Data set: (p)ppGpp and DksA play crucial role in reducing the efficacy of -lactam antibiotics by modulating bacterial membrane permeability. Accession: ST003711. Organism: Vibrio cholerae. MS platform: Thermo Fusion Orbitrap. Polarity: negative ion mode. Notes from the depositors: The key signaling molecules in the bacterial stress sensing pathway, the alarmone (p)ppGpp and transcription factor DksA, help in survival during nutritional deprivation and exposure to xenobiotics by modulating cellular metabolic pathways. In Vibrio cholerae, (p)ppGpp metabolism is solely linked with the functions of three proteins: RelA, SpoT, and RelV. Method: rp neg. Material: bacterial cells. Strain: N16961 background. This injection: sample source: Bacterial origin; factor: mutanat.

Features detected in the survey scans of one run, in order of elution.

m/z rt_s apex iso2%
567.0074 631 5.6e3 -
636.9912 631 5.3e3 -
515.0140 631 5.2e3 -
510.2923 631 4.8e3 -
313.2384 632 2.9e4 -
248.9605 632 1.6e4 -
295.2280 632 1.6e4 -
619.4349 632 1.0e4 -
816.5102 632 7.8e3 -
855.4622 632 7.6e3 -
599.0132 632 7.5e3 -
231.0060 632 7.3e3 -
131.0712 632 7.1e3 -
513.2584 632 7.1e3 -
287.0327 632 6.8e3 -
485.0040 632 6.8e3 -
449.0232 632 6.8e3 -
159.0661 632 5.8e3 -
346.9940 632 5.8e3 -
432.9921 632 5.5e3 -
381.0183 632 5.1e3 -
657.4502 634 2.2e4 -
760.4443 634 1.9e4 -
824.4680 634 1.2e4 -
381.2050 634 9.2e3 -
316.9480 634 7.6e3 -
484.2763 634 6.8e3 -
371.0148 634 6.6e3 -
501.0355 634 6.3e3 -
392.9977 634 5.9e3 -
463.0215 634 5.9e3 -
550.1884 634 5.1e3 -
267.0063 634 4.9e3 -
550.9951 634 4.7e3 -
691.5009 636 2.3e4 -
255.0263 636 1.3e4 -
689.4402 636 8.7e3 -
810.5275 636 6.2e3 -
415.0010 636 6.0e3 -
388.9854 636 5.7e3 -
